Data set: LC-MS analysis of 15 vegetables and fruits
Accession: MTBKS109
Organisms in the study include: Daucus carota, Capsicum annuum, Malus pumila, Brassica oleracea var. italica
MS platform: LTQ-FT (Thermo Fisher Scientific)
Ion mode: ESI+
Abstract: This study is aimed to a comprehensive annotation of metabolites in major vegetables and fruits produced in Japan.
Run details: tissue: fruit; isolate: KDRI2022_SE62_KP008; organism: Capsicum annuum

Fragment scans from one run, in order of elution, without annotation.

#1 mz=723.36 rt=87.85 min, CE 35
m/z|Height
287.26|3.4
459.33|42.4
460.28|4.0
477.25|100.0
478.22|6.1
594.92|2.1
663.41|2.2
690.85|2.2
704.24|2.0
705.32|4.3

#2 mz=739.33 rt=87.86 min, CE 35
m/z|Height
476.88|29.7
493.36|42.7
565.54|52.5
579.18|57.1
657.50|35.8
675.78|100.0
693.34|46.0
697.26|55.7
720.42|76.8
721.49|85.1

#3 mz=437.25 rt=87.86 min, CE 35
m/z|Height
231.05|30.7
233.14|56.9
323.33|27.0
329.26|65.1
341.28|54.2
359.13|57.4
377.29|37.2
401.28|31.3
418.47|43.7
419.32|100.0

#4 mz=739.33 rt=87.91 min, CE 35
m/z|Height
325.03|20.2
377.16|18.5
454.62|25.4
465.25|20.0
635.34|36.2
653.39|36.9
665.21|20.5
667.13|25.3
703.67|33.2
721.07|100.0

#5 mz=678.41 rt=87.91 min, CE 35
m/z|Height
217.08|5.1
235.16|7.0
343.12|7.5
397.17|100.0
537.30|5.8
642.40|5.3
643.12|12.0
659.64|10.7
660.44|12.9
670.34|5.2

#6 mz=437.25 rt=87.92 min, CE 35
m/z|Height
231.32|28.3
233.10|37.8
287.44|28.3
329.36|42.7
341.30|86.3
359.19|83.5
377.28|32.0
401.19|28.1
418.59|49.5
419.32|100.0

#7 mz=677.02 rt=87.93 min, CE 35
m/z|Height
299.08|40.1
353.01|37.4
354.21|34.7
570.50|34.6
617.22|37.1
630.04|65.8
640.37|47.4
641.31|39.7
658.44|100.0
659.41|52.1

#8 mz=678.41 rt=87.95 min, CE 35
m/z|Height
201.21|3.7
217.12|3.7
397.14|100.0
421.08|3.6
618.47|5.8
642.85|18.3
645.60|3.3
659.89|12.0
660.59|4.9
661.78|3.2

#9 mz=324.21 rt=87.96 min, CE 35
m/z|Height
212.03|2.2
268.13|100.0

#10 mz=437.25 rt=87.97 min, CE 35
m/z|Height
195.11|17.1
215.15|38.6
231.23|31.0
233.14|51.6
313.22|17.3
341.33|50.2
359.27|35.8
418.47|29.5
419.25|100.0
428.85|18.2

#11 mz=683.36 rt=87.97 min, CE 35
m/z|Height
197.12|1.3
287.12|1.3
417.54|1.5
419.26|100.0
420.60|1.3
434.13|1.3
437.38|6.8
491.07|1.6
664.87|5.2
665.57|2.3

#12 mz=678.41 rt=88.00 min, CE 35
m/z|Height
277.05|5.3
315.38|4.2
361.21|10.0
379.10|4.4
397.05|100.0
586.77|4.3
641.92|4.2
659.97|13.1
660.67|4.7
670.28|4.8

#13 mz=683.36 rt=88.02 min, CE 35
m/z|Height
414.82|1.3
419.26|100.0
437.19|4.0
447.32|1.3
477.41|1.2
479.58|1.4
581.20|1.4
607.72|1.6
664.55|4.1
665.42|4.5

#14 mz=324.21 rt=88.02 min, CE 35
m/z|Height
211.97|3.3
268.10|100.0

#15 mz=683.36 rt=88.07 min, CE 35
m/z|Height
271.28|1.4
287.09|3.3
309.24|2.2
375.23|1.4
419.35|100.0
431.31|1.5
437.35|5.4
637.97|1.7
664.35|4.8
665.20|3.6

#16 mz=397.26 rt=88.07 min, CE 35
m/z|Height
126.93|21.6
215.16|15.9
217.19|41.7
233.31|17.4
235.19|100.0
289.31|15.3
331.33|37.3
343.31|45.4
361.29|41.2
379.21|93.5

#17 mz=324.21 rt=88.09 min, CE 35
m/z|Height
212.04|3.4
268.13|100.0
306.15|1.5

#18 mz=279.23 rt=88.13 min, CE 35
m/z|Height
94.88|34.8
122.96|29.2
137.04|29.4
165.02|22.2
179.11|21.4
195.04|28.4
209.10|35.7
223.17|27.7
243.20|82.4
261.23|100.0

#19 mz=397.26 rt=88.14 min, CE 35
m/z|Height
126.90|18.0
144.96|20.3
217.15|47.1
233.19|29.8
235.18|70.9
325.21|20.7
331.31|16.1
343.28|61.5
361.30|46.4
379.25|100.0

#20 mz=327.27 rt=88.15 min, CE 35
m/z|Height
128.93|3.3
156.01|3.7
213.17|2.3
214.19|5.8
227.03|2.8
228.13|5.2
250.26|6.8
282.27|7.8
292.26|5.3
310.19|100.0

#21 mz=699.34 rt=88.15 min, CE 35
m/z|Height
228.06|22.7
412.12|25.4
538.99|26.7
635.72|28.8
663.11|33.6
665.35|27.5
672.67|28.2
680.40|76.3
681.28|100.0
682.25|33.5

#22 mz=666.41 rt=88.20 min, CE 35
m/z|Height
292.29|4.1
319.10|6.9
355.85|3.5
385.16|100.0
509.76|3.8
553.30|5.7
609.45|11.4
631.01|5.7
647.58|17.4
648.69|5.5

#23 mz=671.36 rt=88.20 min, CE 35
m/z|Height
287.27|1.7
407.26|100.0
425.34|3.6
601.24|2.8
617.67|2.6
621.44|2.7
625.03|1.8
639.42|3.3
653.09|4.9
653.74|2.4

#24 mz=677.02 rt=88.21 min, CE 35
m/z|Height
397.26|13.7
486.23|13.3
540.62|13.8
547.39|25.4
575.05|16.9
616.12|13.9
617.42|30.4
631.12|16.0
658.38|100.0
659.48|63.0

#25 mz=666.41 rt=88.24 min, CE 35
m/z|Height
331.38|3.9
385.16|100.0
525.68|4.7
609.25|6.3
610.29|5.9
621.39|3.7
623.59|3.6
631.25|5.2
647.69|14.6
648.69|14.1

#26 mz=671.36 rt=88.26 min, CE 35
m/z|Height
287.07|4.5
407.24|100.0
408.28|1.7
425.31|5.1
541.18|1.6
567.08|2.9
601.18|4.6
611.22|3.1
652.50|2.1
653.38|11.7

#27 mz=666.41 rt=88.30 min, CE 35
m/z|Height
319.36|7.2
331.19|4.0
385.19|100.0
552.08|4.1
553.24|4.9
608.57|10.9
609.48|9.2
610.65|4.3
631.10|15.9
647.67|17.0

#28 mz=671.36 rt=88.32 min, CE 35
m/z|Height
287.22|4.5
407.32|100.0
408.41|1.3
425.29|10.6
567.22|2.2
603.51|2.0
611.47|1.5
627.14|1.4
639.58|2.2
652.94|4.2

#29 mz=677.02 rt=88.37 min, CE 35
m/z|Height
419.16|54.3
420.57|61.0
486.27|73.7
544.37|58.1
577.44|57.1
578.72|73.8
615.19|53.7
617.16|51.4
620.10|51.2
658.50|100.0

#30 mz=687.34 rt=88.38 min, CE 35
m/z|Height
265.28|39.7
327.39|38.1
343.19|99.6
352.73|75.4
394.71|75.5
423.24|53.1
430.89|52.7
524.99|74.0
627.32|100.0
669.49|76.8

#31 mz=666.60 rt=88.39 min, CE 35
m/z|Height
223.12|4.4
241.05|4.7
246.92|2.2
254.72|2.4
287.24|2.9
385.22|100.0
494.13|2.2
610.25|9.6
630.89|7.5
648.11|8.0

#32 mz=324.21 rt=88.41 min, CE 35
m/z|Height
212.03|4.2
268.11|100.0
306.20|1.3

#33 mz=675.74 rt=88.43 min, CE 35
m/z|Height
375.73|33.1
459.96|38.8
505.29|32.3
608.19|42.5
615.56|74.7
616.75|43.6
629.26|76.8
638.96|45.9
657.20|89.6
658.14|100.0

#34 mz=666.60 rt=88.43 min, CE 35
m/z|Height
287.22|6.3
331.35|4.5
385.17|100.0
449.10|5.5
616.95|3.4
625.24|2.7
630.74|11.9
635.62|2.9
648.16|3.9
649.09|5.8

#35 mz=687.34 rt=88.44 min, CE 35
m/z|Height
429.81|41.7
432.06|36.4
468.79|30.4
469.47|30.4
500.49|27.2
529.55|27.4
601.62|25.4
627.22|61.2
628.43|34.9
668.44|100.0

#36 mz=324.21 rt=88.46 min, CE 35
m/z|Height
212.05|5.5
268.11|100.0
306.14|1.3

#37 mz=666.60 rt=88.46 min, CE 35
m/z|Height
287.09|13.7
331.15|10.4
385.24|100.0
535.27|8.5
572.22|6.9
594.06|6.2
610.49|9.0
630.47|9.8
631.21|10.8
648.54|8.2

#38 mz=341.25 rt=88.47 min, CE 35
m/z|Height
108.97|1.9
110.90|1.7
121.02|1.4
122.98|2.8
240.22|1.2
247.13|4.3
248.99|1.4
287.19|1.5
307.31|5.5
325.19|100.0

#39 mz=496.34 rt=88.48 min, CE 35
m/z|Height
183.97|39.6
185.03|7.0
393.08|2.0
406.88|2.0
423.15|3.3
437.36|3.0
441.21|3.7
452.26|2.0
478.64|15.5
479.49|100.0

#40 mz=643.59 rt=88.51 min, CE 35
m/z|Height
335.42|43.9
345.34|26.6
383.48|27.1
409.00|29.7
411.07|41.2
555.05|36.7
597.13|35.6
611.43|39.2
624.95|36.0
625.55|100.0

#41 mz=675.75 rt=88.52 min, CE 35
m/z|Height
309.21|50.6
428.09|67.9
549.91|86.9
615.22|49.6
616.60|60.6
638.39|88.3
639.56|68.6
657.21|83.8
658.34|100.0
667.04|50.6

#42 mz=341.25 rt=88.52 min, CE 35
m/z|Height
108.98|2.3
123.03|2.0
137.05|1.8
161.13|2.2
269.33|1.7
272.75|1.8
301.09|3.4
307.22|6.2
311.39|1.9
325.19|100.0

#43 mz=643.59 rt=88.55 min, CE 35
m/z|Height
335.17|70.9
355.98|35.4
371.21|25.8
517.12|39.0
581.01|27.2
583.57|60.9
587.39|25.6
600.34|37.2
625.36|65.7
626.47|100.0

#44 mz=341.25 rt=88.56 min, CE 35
m/z|Height
108.99|3.0
110.95|1.6
123.00|2.5
136.99|1.5
158.91|1.5
247.14|1.7
297.11|1.6
301.18|4.7
307.35|7.2
325.21|100.0

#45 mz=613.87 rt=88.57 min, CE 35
m/z|Height
299.32|28.4
409.45|28.5
432.44|58.6
511.24|27.5
553.27|30.5
567.25|34.5
577.13|36.7
578.28|42.7
595.45|100.0
596.47|73.1

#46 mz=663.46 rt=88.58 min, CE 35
m/z|Height
414.75|1.4
435.37|1.4
495.22|6.3
505.33|1.9
551.36|67.8
581.18|1.4
607.27|100.0
627.22|1.7
634.97|3.4
645.08|5.3

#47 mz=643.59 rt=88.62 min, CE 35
m/z|Height
282.29|22.8
325.82|28.3
335.56|37.9
513.01|23.1
531.25|21.0
558.15|19.2
569.50|29.8
599.37|24.1
625.47|100.0
626.62|17.9

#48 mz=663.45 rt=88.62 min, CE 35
m/z|Height
495.15|9.4
547.35|1.7
551.19|51.9
578.73|1.5
606.70|9.2
607.38|100.0
617.32|2.5
627.16|2.9
631.48|1.8
645.34|5.9

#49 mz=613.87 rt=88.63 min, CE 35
m/z|Height
305.63|28.4
307.40|60.0
351.49|30.1
427.68|35.7
459.38|27.5
493.57|29.2
534.78|26.8
595.17|100.0
596.28|77.4
613.67|32.3

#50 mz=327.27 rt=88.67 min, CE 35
m/z|Height
124.98|2.3
152.92|2.3
156.04|3.3
171.98|2.2
214.13|3.9
226.14|2.3
250.16|4.6
282.31|5.6
292.17|4.6
310.19|100.0

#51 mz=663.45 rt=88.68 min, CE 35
m/z|Height
240.99|1.1
316.92|1.2
353.13|1.1
413.25|1.4
495.22|5.8
551.33|49.3
605.45|3.4
607.34|100.0
626.76|1.1
645.36|5.8

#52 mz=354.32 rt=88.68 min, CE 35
m/z|Height
128.93|2.4
267.04|2.2
279.89|2.4
284.87|1.5
295.28|3.6
313.14|100.0
326.20|1.6
331.01|44.1
336.19|20.7
337.14|1.7

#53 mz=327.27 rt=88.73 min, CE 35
m/z|Height
129.01|2.5
213.20|3.6
214.02|3.9
228.02|3.8
249.37|2.7
250.22|7.7
281.77|3.9
282.38|4.0
292.14|5.6
310.19|100.0

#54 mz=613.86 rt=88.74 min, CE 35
m/z|Height
305.72|53.9
307.57|54.1
441.31|40.9
505.92|36.9
553.36|43.0
555.54|47.2
569.44|49.5
572.74|55.5
577.07|75.1
595.33|100.0

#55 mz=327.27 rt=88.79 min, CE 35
m/z|Height
97.02|3.3
128.99|4.3
129.97|3.1
214.10|3.8
228.14|5.2
233.99|4.5
250.12|8.7
282.03|6.6
297.07|4.1
310.18|100.0

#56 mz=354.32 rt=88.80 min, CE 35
m/z|Height
130.82|2.6
267.06|2.4
280.05|1.6
295.22|5.5
312.01|2.5
313.25|100.0
330.95|47.1
336.26|28.3
337.30|4.3
354.22|1.7

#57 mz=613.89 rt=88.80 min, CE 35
m/z|Height
306.52|39.6
311.06|26.6
327.31|35.2
440.48|35.9
505.85|24.1
553.34|28.7
554.47|36.3
567.16|35.2
576.97|25.8
595.48|100.0

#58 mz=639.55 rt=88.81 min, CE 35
m/z|Height
296.89|9.9
369.00|10.3
387.16|17.1
389.19|59.8
406.94|27.1
437.32|11.3
493.35|10.3
539.05|9.7
611.37|16.0
621.47|100.0

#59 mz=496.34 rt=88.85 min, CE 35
m/z|Height
163.90|1.5
184.00|44.6
267.19|1.6
306.31|1.7
313.11|1.7
378.81|1.5
450.18|4.0
454.50|2.0
478.38|100.0
479.27|4.0

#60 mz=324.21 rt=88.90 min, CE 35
m/z|Height
212.07|2.9
268.10|100.0
306.25|1.6

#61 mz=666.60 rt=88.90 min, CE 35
m/z|Height
287.11|21.3
385.19|100.0
414.30|19.5
508.61|20.9
593.65|28.8
606.45|34.5
610.25|26.5
630.98|21.4
648.25|54.2
649.24|20.8

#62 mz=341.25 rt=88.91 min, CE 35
m/z|Height
109.01|2.8
123.06|2.2
136.73|2.8
247.14|2.7
255.23|1.8
270.98|1.7
301.27|2.3
307.22|10.3
324.70|6.9
325.31|100.0

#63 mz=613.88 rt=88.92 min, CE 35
m/z|Height
307.89|29.2
331.43|22.9
369.86|19.3
398.16|19.9
425.40|31.5
473.41|18.5
494.96|20.4
577.32|38.5
595.29|100.0
596.53|26.3

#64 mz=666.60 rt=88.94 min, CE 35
m/z|Height
301.28|7.0
309.03|7.2
384.63|22.7
385.26|100.0
610.00|20.0
625.03|11.9
631.12|12.4
632.10|6.4
648.61|20.9
649.36|9.9

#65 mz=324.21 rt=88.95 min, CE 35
m/z|Height
212.08|3.5
268.13|100.0
306.24|1.7

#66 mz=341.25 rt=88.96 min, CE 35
m/z|Height
109.04|2.8
123.01|2.0
174.96|1.8
184.93|1.8
188.99|1.8
247.09|1.7
249.28|2.3
301.19|2.1
307.26|5.8
325.21|100.0

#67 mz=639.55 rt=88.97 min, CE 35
m/z|Height
359.21|13.4
369.25|14.3
371.27|13.0
389.29|46.4
407.05|32.3
547.33|15.1
607.35|13.2
611.43|20.0
621.42|100.0
622.27|31.2

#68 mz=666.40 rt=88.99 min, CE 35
m/z|Height
204.97|9.1
309.19|9.1
313.20|5.8
385.30|100.0
592.54|5.9
610.48|11.2
629.94|6.1
630.92|6.7
647.97|11.7
648.73|9.1

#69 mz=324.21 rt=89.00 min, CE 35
m/z|Height
212.05|4.3
268.16|100.0
306.19|1.5

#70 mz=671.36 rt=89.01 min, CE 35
m/z|Height
287.11|5.2
361.25|1.4
407.32|100.0
425.35|4.9
513.29|1.9
588.96|1.7
611.25|2.0
621.36|2.2
652.64|3.6
653.51|7.2

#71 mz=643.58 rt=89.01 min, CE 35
m/z|Height
346.92|9.9
396.97|10.7
437.54|9.0
439.56|11.4
561.98|10.2
569.20|14.4
583.15|13.6
597.40|14.5
607.34|11.8
625.49|100.0

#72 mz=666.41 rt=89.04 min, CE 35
m/z|Height
223.19|3.7
331.07|4.4
385.17|100.0
497.13|3.3
545.40|3.8
609.29|9.0
617.31|3.7
630.97|9.3
647.50|6.7
648.43|8.6

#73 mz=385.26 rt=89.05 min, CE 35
m/z|Height
126.82|44.6
144.86|75.9
205.06|43.7
223.17|80.4
241.08|22.7
313.28|18.6
319.25|63.6
331.20|100.0
349.30|33.8
367.32|64.2

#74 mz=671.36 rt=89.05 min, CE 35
m/z|Height
287.19|3.3
407.33|100.0
425.26|6.3
633.23|1.0
635.05|1.1
653.44|2.0

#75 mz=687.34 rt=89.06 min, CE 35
m/z|Height
365.38|37.6
395.29|28.3
595.21|34.2
626.77|49.5
627.53|50.0
628.27|41.5
650.60|41.6
651.69|36.0
669.21|100.0
670.08|50.8

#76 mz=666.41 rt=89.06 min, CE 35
m/z|Height
287.06|42.4
321.19|8.5
385.07|62.1
386.00|100.0
505.25|16.9
535.10|22.3
621.27|22.8
648.62|15.2
649.46|45.2
650.58|8.3

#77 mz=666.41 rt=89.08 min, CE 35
m/z|Height
246.98|3.6
331.16|3.4
367.25|2.9
385.21|100.0
553.33|4.8
607.23|2.3
608.36|2.4
609.36|8.3
630.96|12.8
648.25|17.9

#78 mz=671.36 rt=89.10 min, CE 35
m/z|Height
287.01|3.6
407.24|100.0
408.06|1.3
425.32|4.6
625.30|1.4
653.24|2.8

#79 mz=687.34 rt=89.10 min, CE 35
m/z|Height
303.28|61.1
343.07|63.9
423.29|72.0
429.77|64.8
431.00|66.0
432.01|83.8
489.28|69.9
547.37|75.5
595.27|100.0
668.68|94.4

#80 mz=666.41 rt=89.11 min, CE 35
m/z|Height
287.16|27.1
361.22|5.5
371.02|6.3
385.11|28.9
386.25|100.0
534.99|9.0
593.31|8.7
623.59|10.6
649.02|17.7
649.76|14.6

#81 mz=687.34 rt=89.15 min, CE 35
m/z|Height
341.15|23.4
368.84|26.1
423.17|34.8
471.00|22.2
487.40|27.6
525.36|100.0
594.54|30.7
627.34|79.5
668.73|40.5
669.38|52.9

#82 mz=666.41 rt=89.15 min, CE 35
m/z|Height
287.15|20.7
355.32|4.9
385.19|61.3
386.23|100.0
443.51|5.7
521.96|4.7
535.07|13.9
607.21|5.6
631.19|8.7
649.32|16.6

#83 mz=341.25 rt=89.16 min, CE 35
m/z|Height
120.91|2.7
135.01|2.2
156.94|3.4
173.06|2.8
183.05|1.9
186.97|2.1
247.18|3.3
299.19|1.9
305.24|3.3
323.21|100.0

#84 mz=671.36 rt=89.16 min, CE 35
m/z|Height
287.06|4.4
407.23|100.0
408.30|40.1
425.26|5.0
426.17|2.9
628.10|1.3
653.54|3.9
654.91|1.4

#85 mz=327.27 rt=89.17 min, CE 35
m/z|Height
128.87|2.8
129.95|3.0
214.04|4.6
228.20|5.2
249.30|2.7
250.15|7.4
282.13|5.7
292.34|4.8
297.13|6.8
310.17|100.0

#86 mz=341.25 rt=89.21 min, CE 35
m/z|Height
121.00|2.3
135.01|2.6
142.93|1.8
156.97|2.7
169.02|1.8
173.02|3.2
247.27|3.5
305.23|3.4
313.23|1.7
323.22|100.0

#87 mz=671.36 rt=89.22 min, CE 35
m/z|Height
287.14|7.1
288.01|1.3
407.23|100.0
408.23|48.8
425.15|5.9
426.40|1.3
640.25|1.8
653.58|3.2
654.57|1.1

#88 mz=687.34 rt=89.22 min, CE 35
m/z|Height
352.16|24.5
406.76|34.6
423.18|29.7
433.07|67.5
513.43|25.1
541.34|26.1
602.32|34.2
642.12|39.7
643.40|25.4
669.67|100.0

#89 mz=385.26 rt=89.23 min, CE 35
m/z|Height
126.91|42.6
144.90|49.2
206.24|41.5
223.16|27.6
224.05|66.3
242.16|22.5
320.31|31.6
332.19|100.0
350.15|33.6
368.20|94.0

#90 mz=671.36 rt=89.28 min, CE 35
m/z|Height
287.09|4.4
407.29|100.0
408.35|40.4
425.38|4.9
426.31|2.4
531.70|1.2
653.63|2.4

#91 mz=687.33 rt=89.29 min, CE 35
m/z|Height
364.65|59.0
395.05|61.4
423.24|76.5
525.42|58.4
612.53|36.5
614.47|38.4
628.42|35.2
658.55|42.0
669.30|72.6
670.62|100.0

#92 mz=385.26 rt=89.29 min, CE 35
m/z|Height
126.98|42.3
144.90|28.5
145.97|15.4
206.26|24.1
223.09|19.5
224.23|64.1
320.29|45.3
332.27|91.4
350.39|43.7
368.17|100.0

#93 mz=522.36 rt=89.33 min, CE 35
m/z|Height
183.97|100.0
187.20|1.6
279.34|1.1
421.54|1.9
439.52|1.7
448.07|1.5
477.58|1.2
504.41|60.9
505.29|2.0
512.75|1.5

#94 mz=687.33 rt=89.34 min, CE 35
m/z|Height
357.78|51.0
423.26|50.0
428.75|52.9
496.95|50.1
539.54|48.7
585.21|70.1
627.32|47.9
629.00|100.0
669.41|95.6
670.55|96.6

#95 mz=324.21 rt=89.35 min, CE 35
m/z|Height
212.02|3.2
268.09|100.0
306.25|1.4

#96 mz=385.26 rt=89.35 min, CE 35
m/z|Height
126.87|28.6
144.81|36.9
206.12|29.8
223.09|39.6
224.22|69.8
304.22|15.1
320.39|44.2
332.21|94.1
350.32|26.0
368.36|100.0

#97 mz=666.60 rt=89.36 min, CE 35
m/z|Height
223.06|1.4
247.01|2.5
331.27|4.3
385.22|100.0
535.20|1.1
610.49|1.4
630.22|1.3
631.11|7.5
648.56|1.5

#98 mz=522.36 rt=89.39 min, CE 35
m/z|Height
166.17|1.2
183.94|100.0
283.12|1.0
346.30|1.4
349.18|1.4
461.18|1.2
478.15|1.1
504.41|74.0

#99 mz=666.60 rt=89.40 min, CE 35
m/z|Height
223.11|2.1
247.04|2.9
286.84|1.5
303.30|1.7
331.30|2.3
349.25|2.1
385.12|100.0
508.18|1.7
630.82|10.8
648.88|4.8

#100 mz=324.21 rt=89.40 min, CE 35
m/z|Height
212.04|3.0
268.11|100.0
306.16|2.1
